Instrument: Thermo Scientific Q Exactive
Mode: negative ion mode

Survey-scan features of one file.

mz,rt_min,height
292.923,10.71,3.5e6
273.002,10.71,3.1e6
156.991,10.71,1.7e6
370.978,10.71,8.1e5
96.939,10.71,7.7e5
488.877,10.71,4.7e5
119.017,10.72,4.9e5
97.000,10.74,9.6e5
96.939,10.77,8.4e5
96.961,10.80,5.5e5
390.900,10.81,1.3e6
97.000,10.83,7.5e5
96.939,10.86,5.2e5
119.017,10.87,4.8e5
96.939,10.89,7.6e5
97.000,10.92,6.5e5
96.961,10.93,7.0e5
97.001,10.94,6.2e5
96.939,10.96,6.3e5
96.961,10.97,6.7e5
97.000,11.03,5.9e5
131.083,11.04,1.9e6
159.965,11.05,6.9e5
97.000,11.05,5.3e5
97.000,11.08,5.1e5
96.961,11.14,5.2e5
97.000,11.17,5.0e5
96.939,11.19,5.0e5
482.961,11.20,5.0e5
96.960,11.23,5.1e5
242.080,11.28,2.7e6
168.043,11.35,1.0e6
119.018,11.36,4.6e5
119.018,11.40,5.5e5
119.018,11.48,5.1e5
119.018,11.64,4.8e5
305.069,11.71,1.1e6
333.028,11.71,5.9e5
667.064,11.73,5.6e5
611.145,11.78,2.0e6
119.017,11.79,6.2e5
119.018,12.23,5.8e5
145.098,12.40,5.9e6
119.017,12.40,5.9e5
121.031,12.48,2.2e6
119.017,12.61,5.6e5
121.031,12.65,2.1e6
121.031,12.66,2.7e6
216.928,12.86,6.3e5
119.017,12.89,5.7e5
119.017,12.92,5.2e5
133.014,12.94,6.9e5
103.004,12.94,5.0e5
134.047,12.96,3.7e6
180.088,12.96,3.3e6
162.077,12.96,7.9e5
88.988,12.99,1.0e6
130.087,13.00,8.3e6
116.072,13.00,5.0e6
96.960,13.01,1.1e6
119.017,13.01,6.3e5
121.031,13.05,3.9e6
96.960,13.07,1.4e6
196.895,13.08,1.5e6
119.017,13.08,7.0e5
74.024,13.14,7.1e5
121.031,13.21,1.9e6
254.913,13.21,5.7e5
96.960,13.21,5.4e5
131.091,13.28,4.7e5
121.031,13.50,1.0e7
75.008,13.50,6.0e6
120.035,13.50,1.9e6
103.040,13.50,1.1e6
87.009,13.50,8.7e5
98.025,13.50,8.0e5
92.975,13.50,7.5e5
124.040,13.50,6.3e5
162.077,13.50,5.3e5
130.087,13.61,7.8e6
116.072,13.61,4.7e6
130.087,13.75,7.2e6
116.072,13.75,4.4e6
119.018,13.78,7.3e5
121.031,13.97,3.2e6
121.031,14.20,1.9e6
119.018,14.23,6.5e5
121.031,14.33,3.8e6
194.906,14.37,1.1e6
119.018,14.41,6.6e5
121.030,14.42,1.8e6
119.017,14.81,7.9e5
121.031,14.89,3.3e6
146.966,15.09,5.2e5
119.017,15.13,8.1e5
235.953,15.14,8.0e5
119.018,15.16,7.1e5
119.017,15.21,7.5e5
121.031,15.32,2.9e6
180.088,15.36,2.4e6
114.936,15.36,6.5e5
124.040,15.36,5.0e5
119.017,15.38,7.4e5
147.946,15.42,5.5e5
125.900,15.43,7.5e5
217.003,15.43,7.2e5
119.017,15.47,5.7e5
178.973,15.47,5.4e5
133.014,15.52,6.9e5
119.076,15.53,4.7e5
191.020,15.54,6.4e6
116.929,15.55,1.3e6
88.988,15.55,5.6e5
196.895,15.56,2.1e6
96.960,15.56,7.1e5
194.946,15.57,2.8e6
292.923,15.57,1.3e6
176.936,15.57,9.7e5
78.959,15.58,5.0e6
96.970,15.59,3.6e7
119.035,15.61,8.1e7
130.087,15.61,1.5e7
89.024,15.61,6.1e6
75.008,15.61,6.1e6
120.038,15.61,3.7e6
103.040,15.61,1.6e6
118.051,15.61,8.6e5
164.072,15.61,7.0e5
117.019,15.61,6.6e5
98.025,15.61,6.6e5
111.020,15.61,5.0e5
116.072,15.62,7.8e6
145.098,15.62,5.4e5
119.017,15.71,8.9e5
121.030,15.72,1.7e6
119.017,15.79,9.9e5
222.098,15.80,7.2e5
162.077,15.81,1.5e6
148.061,15.81,8.0e5
124.040,15.81,7.8e5
134.047,15.82,6.1e6
101.024,15.82,9.7e5
119.077,15.82,4.9e5
121.031,15.84,6.8e6
120.035,15.84,1.7e6
119.077,15.85,4.8e5
74.024,15.87,7.7e5
164.072,15.96,6.8e5
121.031,15.99,5.2e6
118.993,15.99,4.6e5
96.960,16.00,5.0e5
119.017,16.01,1.1e6
254.913,16.01,7.9e5
180.088,16.06,7.1e6
222.098,16.06,9.0e5
124.040,16.06,8.7e5
119.077,16.06,5.8e5
119.017,16.13,9.9e5
96.960,16.13,5.3e5
121.031,16.16,1.3e7
120.035,16.16,2.8e6
96.960,16.33,5.8e5
96.960,16.39,5.6e5
121.031,16.41,5.0e6
118.993,16.41,4.8e5
119.017,16.53,9.6e5
96.960,16.53,5.7e5
96.960,16.57,5.9e5
222.098,16.59,5.6e5
96.960,16.62,5.7e5
118.993,16.62,4.8e5
119.017,16.67,9.9e5
121.031,16.70,5.1e6
119.018,16.70,8.9e5
119.017,16.74,8.5e5
121.031,16.76,5.2e6
118.993,16.76,5.4e5
121.031,16.78,3.8e6
119.018,16.83,9.4e5
96.960,16.86,6.1e5
180.088,16.87,5.2e6
75.008,16.87,4.8e6
124.040,16.87,7.8e5
119.077,16.87,6.6e5
121.031,16.88,1.9e7
120.035,16.88,4.1e6
119.017,16.90,9.6e5
96.960,16.91,5.7e5
121.031,16.92,1.3e7
120.035,16.92,2.7e6
174.947,16.93,1.5e6
96.960,16.94,6.0e5
119.017,16.98,9.8e5
121.031,17.01,4.0e7
120.035,17.01,8.0e6
134.047,17.01,6.4e6
162.077,17.01,4.6e6
124.040,17.01,1.5e6
242.176,17.01,1.3e6
129.056,17.01,9.8e5
148.061,17.01,9.0e5
157.087,17.01,8.7e5
222.098,17.01,7.8e5
109.041,17.01,7.6e5
293.176,17.01,7.1e5
94.030,17.01,7.0e5
224.165,17.01,6.5e5
131.071,17.01,6.4e5
123.056,17.01,6.0e5
135.045,17.01,5.9e5
108.046,17.01,5.4e5
146.063,17.01,5.3e5
171.103,17.01,5.1e5
269.212,17.01,5.0e5
95.025,17.01,4.9e5
180.088,17.02,5.2e6
78.959,17.06,1.6e6
118.993,17.09,5.0e5
119.017,17.14,9.4e5
121.031,17.18,1.8e7
180.088,17.18,6.9e6
75.008,17.18,4.4e6
120.035,17.18,3.9e6
124.040,17.18,8.2e5
119.077,17.18,6.6e5
119.018,17.22,9.9e5
96.960,17.22,5.8e5
222.098,17.26,8.0e5
293.176,17.26,6.0e5
121.031,17.27,3.9e6
96.960,17.29,5.4e5
119.017,17.30,9.3e5
242.176,17.31,7.6e5
96.960,17.35,5.9e5
119.018,17.37,7.5e5
121.031,17.38,5.1e6
120.035,17.38,1.3e6
119.077,17.39,5.7e5
118.994,17.43,5.2e5
96.960,17.46,5.8e5
121.031,17.55,5.2e6
118.993,17.55,5.7e5
119.077,17.61,4.6e5
121.031,17.62,1.2e7
272.883,17.63,4.7e5
194.906,17.64,2.7e6
119.018,17.67,9.3e5
121.031,17.74,1.2e7
120.035,17.74,2.5e6
119.077,17.75,5.9e5
121.030,17.77,1.6e6
121.031,17.81,4.5e6
119.077,17.81,5.0e5
235.953,17.85,1.6e6
121.031,17.89,7.6e6
172.958,17.93,9.4e5
94.981,17.98,6.9e6
105.989,18.38,6.1e6
86.000,18.42,3.2e6
116.929,18.58,1.4e6
